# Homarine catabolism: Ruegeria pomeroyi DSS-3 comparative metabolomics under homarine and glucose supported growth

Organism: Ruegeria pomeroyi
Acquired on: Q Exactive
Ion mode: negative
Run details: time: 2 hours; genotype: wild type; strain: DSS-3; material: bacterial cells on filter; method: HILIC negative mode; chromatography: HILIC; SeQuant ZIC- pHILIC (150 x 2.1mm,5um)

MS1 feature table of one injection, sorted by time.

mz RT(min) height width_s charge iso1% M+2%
98.9478 16.95 1.4e5 104 - - -
100.0028 16.95 4.0e4 14 - - -
92.0323 16.95 3.6e4 6 - - -
61.0268 16.97 4.2e4 14 - - -
76.0027 16.98 5.4e4 7 - - -
185.0824 16.98 4.9e4 31 - - -
94.0034 16.98 4.7e4 25 - - -
177.0410 16.98 4.1e4 8 - - -
112.0392 16.98 3.5e4 12 - - -
122.0348 17.01 2.3e5 4 - - -
90.0085 17.01 1.0e5 9 - - -
156.0558 17.01 4.8e4 6 - - -
228.0887 17.01 4.8e4 13 - - -
151.0504 17.01 4.4e4 19 - - -
179.0567 17.01 3.9e4 9 - - -
164.0821 17.03 5.3e4 9 - - -
160.0619 17.03 4.4e4 19 - - -
156.9956 17.03 4.3e4 39 - - -
193.0724 17.03 4.0e4 16 - - -
84.0271 17.03 3.5e4 18 - - -
80.9639 17.05 4.1e5 31 - - -
61.0167 17.06 1.6e5 11 - - -
61.0368 17.06 4.3e4 8 - - -
191.0568 17.13 4.1e4 16 - - -
103.0388 17.19 4.1e4 13 - - -
61.0359 17.22 1.0e5 9 - - -
226.8165 17.25 3.9e4 26 - - -
82.0286 17.27 3.5e5 29 - - -
68.9945 17.27 4.7e4 33 - - -
151.0615 17.27 3.9e4 22 - - -
135.0302 17.29 3.9e4 13 - - -
104.0242 17.29 3.6e4 18 - - -
115.0137 17.29 3.6e4 5 - - -
74.9925 17.32 1.5e5 188 - - -
115.0056 17.33 3.8e4 9 - - -
154.0612 17.35 5.0e4 28 - - -
100.0028 17.38 3.7e4 13 - - -
158.9431 17.41 3.6e4 22 - - -
122.9664 17.45 9.1e4 127 - - -
61.0270 17.45 4.7e4 27 - - -
61.0178 17.46 1.1e5 8 - - -
61.0167 17.48 1.5e5 10 - - -
80.9639 17.50 3.5e5 12 - - -
122.0348 17.50 2.0e5 12 - - -
180.0772 17.50 4.1e4 22 - - -
164.0456 17.54 9.3e4 8 - - -
165.0772 17.54 6.6e4 8 - - -
188.0571 17.54 6.3e4 8 - - -
191.0568 17.54 6.0e4 24 - - -
94.0034 17.54 5.7e4 22 - - -
132.0192 17.54 4.9e4 9 - - -
76.0027 17.54 4.5e4 8 - - -
159.0303 17.54 4.5e4 12 - - -
85.0395 17.54 4.2e4 7 - - -
137.0458 17.54 4.0e4 10 - - -
203.0934 17.54 4.0e4 29 - - -
176.0820 17.54 4.0e4 7 - - -
120.0192 17.56 6.1e4 12 - - -
162.0776 17.56 5.2e4 12 - - -
126.0185 17.56 4.4e4 16 - - -
155.0583 17.58 5.0e4 85 - - -
336.8984 17.59 4.5e4 14 - - -
262.9074 17.64 5.2e4 27 - - -
165.0185 17.64 3.9e4 20 - - -
238.8883 17.66 3.6e4 16 - - -
96.9762 17.67 1.9e5 328 - - -
115.0753 17.67 1.7e5 60 - - -
100.9844 17.67 1.7e5 123 - - -
112.0140 17.67 6.7e4 33 - - -
320.8956 17.67 4.8e4 24 - - -
120.0556 17.69 4.0e5 31 - - -
118.0399 17.69 3.1e5 10 - - -
130.0400 17.69 3.0e5 10 - - -
157.0510 17.69 2.9e5 11 - - -
133.0509 17.69 2.6e5 12 - - -
162.0665 17.69 2.1e5 16 - - -
210.0590 17.69 2.0e5 17 - - -
189.0775 17.69 1.8e5 11 - - -
93.0333 17.69 1.7e5 54 - - -
198.0779 17.69 1.2e5 19 - - -
216.0887 17.69 1.2e5 6 - - -
116.0242 17.69 1.1e5 6 - - -
112.9981 17.69 1.1e5 31 - - -
173.0460 17.69 1.0e5 12 - - -
133.0397 17.69 9.5e4 11 - - -
135.0554 17.69 9.4e4 14 - - -
93.0194 17.69 8.0e4 10 - - -
68.0241 17.69 7.4e4 5 - - -
174.0665 17.69 7.3e4 27 - - -
158.0463 17.69 6.9e4 11 - - -
210.0781 17.69 6.6e4 9 - - -
204.0886 17.69 6.2e4 11 - - -
243.0998 17.69 5.3e4 16 - - -
146.0544 17.69 4.8e4 10 - - -
92.0242 17.70 3.9e5 25 - - -
121.0508 17.70 3.0e5 29 - - -
95.0239 17.70 2.5e5 54 - - -
124.0505 17.70 2.0e5 10 - - -
147.0666 17.70 1.7e5 49 - - -
125.0345 17.70 1.6e5 53 - - -
61.0020 17.70 1.4e5 6 - - -
187.0619 17.70 1.2e5 10 - - -
92.0493 17.70 1.1e5 40 - - -
150.0299 17.70 9.2e4 10 - - -
157.0112 17.70 5.7e4 87 - - -
151.0503 17.70 5.3e4 22 - - -
135.0665 17.70 5.0e4 10 - - -
100.0028 17.70 4.6e4 20 - - -
165.0406 17.70 3.8e4 20 - - -
66.0085 17.72 2.5e5 10 - - -
110.0348 17.72 2.2e5 54 - - -
111.0552 17.72 1.7e5 18 - - -
74.0235 17.72 1.5e5 177 - - -
84.0191 17.72 7.4e4 34 - - -
213.0736 17.73 1.9e5 24 - - -
214.0799 17.73 1.5e5 11 - - -
76.9868 17.73 8.8e4 10 - - -
98.0347 17.73 7.3e4 12 - - -
68.9945 17.73 6.1e4 25 - - -
61.0088 17.73 5.3e4 18 - - -
199.0620 17.73 4.5e4 7 - - -
152.0456 17.75 1.2e5 12 - - -
94.0286 17.75 8.1e4 23 - - -
61.0263 17.75 5.7e4 17 - - -
72.9919 17.75 5.6e4 12 - - -
107.0239 17.77 2.3e5 15 - - -
65.9973 17.77 2.1e5 11 - - -
107.0432 17.77 2.1e5 48 - - -
97.0395 17.77 1.7e5 166 - - -
93.0082 17.77 1.7e5 10 - - -
144.0557 17.77 1.2e5 14 - - -
173.0824 17.77 1.2e5 11 - - -
140.0455 17.77 1.1e5 12 - - -
146.0350 17.77 1.0e5 29 - - -
154.0613 17.77 8.6e4 16 - - -
164.0820 17.77 8.6e4 5 - - -
84.9894 17.77 7.5e4 16 - - -
89.0133 17.77 7.4e4 32 - - -
92.0323 17.77 6.1e4 8 - - -
183.0670 17.77 6.0e4 19 - - -
137.0458 17.77 5.9e4 5 - - -
126.0298 17.77 5.8e4 29 - - -
110.0236 17.77 5.5e4 30 - - -
185.0824 17.77 5.2e4 77 - - -
191.0933 17.77 5.0e4 12 - - -
160.0620 17.77 4.8e4 11 - - -
122.0349 17.78 3.2e5 36 - - -
90.0085 17.78 1.1e5 6 - - -
202.0728 17.78 8.4e4 10 - - -
179.0568 17.78 8.0e4 15 - - -
193.0724 17.78 5.6e4 10 - - -
151.0616 17.78 4.6e4 15 - - -
132.0192 17.78 4.2e4 8 - - -
115.0501 17.78 4.1e4 19 - - -
172.0621 17.80 1.3e5 11 - - -
141.0005 17.80 1.0e5 34 - - -
200.0937 17.80 5.1e4 25 - - -
82.9597 17.80 4.7e4 24 - - -
96.0191 17.80 4.2e4 13 - - -
61.1154 17.81 1.4e5 15 - - -
228.9316 17.81 7.7e4 36 - - -
283.6374 17.81 5.0e4 50 - - -
88.9868 17.81 4.8e4 35 - - -
116.9274 17.83 1.6e5 34 - - -
61.0271 17.83 6.5e4 10 - - -
117.0910 17.83 5.3e4 18 - - -
129.0546 17.85 4.4e4 47 - - -
74.9926 17.86 1.7e5 170 - - -
61.0359 17.86 1.1e5 20 - - -
165.0184 17.86 5.9e4 10 - - -
225.0890 17.88 4.9e4 28 - - -
68.0241 17.88 3.5e4 6 - - -
161.0458 17.89 1.2e5 5 - - -
133.0396 17.89 1.1e5 6 - - -
184.0621 17.89 6.0e4 34 - - -
147.0302 17.89 5.1e4 12 - - -
205.0727 17.89 4.9e4 16 - - -
246.9297 17.89 4.3e4 70 - - -
204.9127 17.89 4.1e4 16 - - -
160.0619 17.89 3.8e4 9 - - -
222.9145 17.91 9.1e4 117 - - -
61.0168 17.93 1.2e5 18 - - -
128.0091 17.93 5.2e4 14 - - -
262.9073 17.93 3.9e4 11 - - -
158.0157 17.97 4.9e4 5 - - -
152.0344 17.97 4.7e4 16 - - -
226.8150 17.99 5.3e4 44 - - -
159.0303 17.99 3.9e4 6 - - -
237.1243 18.01 7.7e4 17 - - -
336.8986 18.02 4.4e4 22 - - -
61.9980 18.04 1.1e5 278 - - -
61.0037 18.04 5.8e4 25 - - -
61.0007 18.05 2.8e5 85 - - -
228.0697 18.05 4.1e4 11 - - -
228.0888 18.07 7.0e4 16 - - -
61.0090 18.07 5.9e4 13 - - -
61.0267 18.07 5.3e4 15 - - -
158.0351 18.07 4.5e4 19 - - -
235.1211 18.07 4.3e4 20 - - -
156.0558 18.07 4.1e4 7 - - -
221.1542 18.07 3.7e4 10 - - -
293.1760 18.08 8.8e4 13 - - -
161.0824 18.08 6.7e4 15 - - -
151.0616 18.08 4.9e4 26 - - -
133.0132 18.08 4.1e4 22 - - -
115.0025 18.08 3.7e4 15 - - -
115.0501 18.08 3.5e4 5 - - -
61.0051 18.10 4.7e4 10 - - -
284.2677 18.10 4.7e4 25 - - -
107.0369 18.10 4.4e4 13 - - -
98.9656 18.12 4.2e4 26 - - -
61.0368 18.13 4.8e4 10 - - -
120.0556 18.16 3.0e5 4 - - -
178.0614 18.16 6.5e4 6 - - -
193.0725 18.16 6.0e4 22 - - -
135.0302 18.16 5.3e4 43 - - -
151.0504 18.16 4.8e4 38 - - -
66.0085 18.18 2.4e5 4 - - -
124.0505 18.18 2.1e5 36 - - -
127.0502 18.18 9.8e4 6 - - -
203.0934 18.18 5.7e4 26 - - -
132.0193 18.18 5.1e4 17 - - -
162.0777 18.18 5.1e4 20 - - -
104.0242 18.18 5.0e4 13 - - -
156.0559 18.18 4.5e4 12 - - -
95.0602 18.18 3.6e4 34 - - -
137.0458 18.21 6.1e4 18 - - -
280.9039 18.21 3.6e4 23 - - -
61.0359 18.23 9.2e4 35 - - -
283.6297 18.23 3.5e4 15 - - -
100.9449 18.24 4.2e4 14 - - -
165.0186 18.24 3.8e4 15 - - -
71.0126 18.24 3.7e4 13 - - -
120.0556 18.26 3.6e5 16 - - -
90.0085 18.26 1.7e5 8 - - -
160.0507 18.26 1.2e5 14 - - -
174.0665 18.26 7.4e4 10 - - -
119.0603 18.26 6.8e4 44 - - -
225.0890 18.26 5.7e4 18 - - -
191.0933 18.26 4.9e4 30 - - -
235.1211 18.26 4.8e4 24 - - -
142.0401 18.26 4.4e4 10 - - -
158.0351 18.26 4.1e4 12 - - -
94.0399 18.26 3.7e4 12 - - -
213.0877 18.26 3.6e4 10 - - -
61.0270 18.28 3.9e4 9 - - -
122.0349 18.31 3.6e5 15 - - -
116.0243 18.31 1.0e5 21 - - -
94.0034 18.31 6.6e4 22 - - -
160.0620 18.31 6.0e4 15 - - -
100.0028 18.31 5.4e4 37 - - -
158.0463 18.31 4.9e4 23 - - -
205.0726 18.31 4.6e4 7 - - -
177.0412 18.31 4.2e4 12 - - -
76.0027 18.31 4.1e4 25 - - -
200.0937 18.31 3.9e4 38 - - -
115.0501 18.31 3.5e4 10 - - -
97.0032 18.31 3.5e4 10 - - -
72.9918 18.34 5.1e4 29 - - -
85.0395 18.34 4.1e4 21 - - -
156.9957 18.34 3.8e4 29 - - -
92.0323 18.37 3.8e4 15 - - -
61.0267 18.39 3.7e4 18 - - -
115.0025 18.39 3.5e4 11 - - -
99.0552 18.42 3.5e4 7 - - -
115.0753 18.44 1.5e5 17 - - -
162.0776 18.44 3.6e4 12 - - -
214.0803 18.49 1.0e5 29 - - -
107.0370 18.50 4.3e4 17 - - -
61.0023 18.52 8.0e4 16 - - -
117.0909 18.52 4.3e4 44 - - -
156.0558 18.52 3.7e4 14 - - -
61.0088 18.53 4.7e4 33 - - -
84.9894 18.55 4.3e4 52 - - -
358.8807 18.58 3.8e4 36 - - -
94.0034 18.63 5.7e4 6 - - -
205.0727 18.63 5.5e4 20 - - -
112.0392 18.63 4.8e4 6 - - -
115.0137 18.63 3.8e4 39 - - -
183.0670 18.65 4.0e4 25 - - -
188.0571 18.65 3.9e4 34 - - -
71.0126 18.66 3.8e4 15 - - -
235.1213 18.68 4.3e4 14 - - -
61.0165 18.70 7.9e4 18 - - -
226.8153 18.70 4.0e4 9 - - -
196.0622 18.70 3.9e4 9 - - -
98.9656 18.70 3.4e4 43 - - -
144.9745 18.71 4.2e4 80 - - -
132.0192 18.71 3.5e4 22 - - -
214.0805 18.73 1.2e5 47 - - -
320.8957 18.73 6.8e4 44 - - -
336.8987 18.73 6.1e4 84 - - -
154.0613 18.73 4.0e4 26 - - -
135.0190 18.73 4.0e4 13 - - -
61.0164 18.76 9.3e4 4 - - -
135.0665 18.76 5.1e4 29 - - -
210.0781 18.76 4.2e4 54 - - -
61.0271 18.76 3.9e4 8 - - -
185.0826 18.76 3.9e4 16 - - -
99.0552 18.76 3.7e4 14 - - -
80.9639 18.78 4.0e5 18 - - -
152.0344 18.79 5.5e4 23 - - -
61.0164 18.84 1.2e5 7 - - -
96.9589 18.88 3.5e5 17 - - -
61.0166 18.88 1.9e5 3 - - -
104.0242 18.88 4.5e4 9 - - -
72.9919 18.88 4.0e4 22 - - -
203.0934 18.88 3.8e4 10 - - -
61.0359 18.89 1.0e5 31 - - -
61.0029 18.89 5.3e4 14 - - -
204.0887 18.89 5.0e4 17 - - -
85.0395 18.89 4.5e4 20 - - -
141.0296 18.89 4.2e4 18 - - -
162.0777 18.89 4.1e4 45 - - -
142.0400 18.89 3.8e4 8 - - -
61.0088 18.91 6.3e4 19 - - -
173.9566 18.91 4.5e4 28 - - -
61.0166 18.92 1.3e5 4 - - -
226.8176 18.92 3.9e4 29 - - -
61.0259 18.94 4.2e4 21 - - -
100.9449 18.94 4.0e4 32 - - -
156.0559 18.94 3.5e4 13 - - -
61.0174 18.96 1.1e5 9 - - -
88.9868 18.97 4.1e4 104 - - -
61.0088 19.05 5.3e4 6 - - -
197.9573 19.05 4.5e4 113 - - -
66.0085 19.07 2.3e5 4 - - -
146.0350 19.07 1.1e5 6 - - -
61.0168 19.07 1.1e5 7 - - -
76.0027 19.07 6.5e4 24 - - -
146.0544 19.07 5.1e4 38 - - -
200.0937 19.07 5.0e4 42 - - -
84.0272 19.07 4.7e4 29 - - -
142.0401 19.07 4.2e4 17 - - -
132.0193 19.07 4.1e4 12 - - -
94.0398 19.07 3.8e4 17 - - -
115.0753 19.09 1.8e5 72 - - -
61.0269 19.10 3.5e4 8 - - -
214.0810 19.12 9.6e4 11 - - -
185.0825 19.12 5.8e4 10 - - -
205.0727 19.12 5.7e4 5 - - -
225.0891 19.12 5.2e4 44 - - -
199.0620 19.12 4.5e4 9 - - -
137.0458 19.12 4.0e4 25 - - -
92.0323 19.12 4.0e4 15 - - -
61.0086 19.14 7.2e4 27 - - -
243.0999 19.15 4.6e4 20 - - -
176.0459 19.17 4.0e4 27 - - -
147.0302 19.18 3.6e4 17 - - -
257.9248 19.20 3.9e4 29 - - -
196.0623 19.22 3.7e4 9 - - -
61.0029 19.23 6.7e4 16 - - -
152.0344 19.23 3.6e4 16 - - -
204.0886 19.25 4.1e4 5 - - -
210.0782 19.25 3.7e4 13 - - -
66.0085 19.27 3.0e5 5 - - -
99.0188 19.27 1.8e5 74 - - -
179.0567 19.27 5.5e4 14 - - -
188.0570 19.27 5.0e4 10 - - -
126.0298 19.27 4.8e4 15 - - -
146.0543 19.27 3.7e4 28 - - -
198.9537 19.30 1.4e5 142 - - -
72.9918 19.30 4.2e4 19 - - -
258.9211 19.32 1.2e5 141 - - -
298.9136 19.32 8.8e4 144 - - -
220.9358 19.35 8.2e4 34 - - -
85.0395 19.35 4.9e4 27 - - -
132.0193 19.35 4.3e4 10 - - -
61.0262 19.35 4.0e4 15 - - -
61.0163 19.40 1.1e5 8 - - -
164.9832 19.40 4.6e4 32 - - -
214.0803 19.43 1.0e5 12 - - -
135.0302 19.43 5.9e4 17 - - -
225.0889 19.43 3.8e4 10 - - -
135.0666 19.43 3.7e4 12 - - -
276.9317 19.44 5.7e4 51 - - -
61.0266 19.46 5.6e4 21 - - -
122.0349 19.48 3.4e5 35 - - -
125.0345 19.48 1.6e5 60 - - -
154.0613 19.48 6.8e4 18 - - -
104.0242 19.48 6.0e4 71 - - -
158.0464 19.48 4.7e4 15 - - -
174.0776 19.48 4.4e4 30 - - -
205.0726 19.49 5.2e4 23 - - -
137.0458 19.51 6.3e4 43 - - -
203.0934 19.51 4.7e4 50 - - -
358.8808 19.51 4.6e4 51 - - -
147.0303 19.51 4.1e4 11 - - -
119.0239 19.53 8.4e4 12 - - -
123.0189 19.53 8.0e4 44 - - -
228.0886 19.53 5.8e4 6 - - -
210.0781 19.53 4.4e4 28 - - -
156.0559 19.53 4.2e4 14 - - -
188.0572 19.53 3.9e4 15 - - -
183.0669 19.53 3.7e4 26 - - -
161.0824 19.54 4.9e4 22 - - -
199.0619 19.54 4.0e4 9 - - -
98.9656 19.54 3.6e4 10 - - -
204.0886 19.56 4.0e4 32 - - -
61.0090 19.58 5.4e4 18 - - -
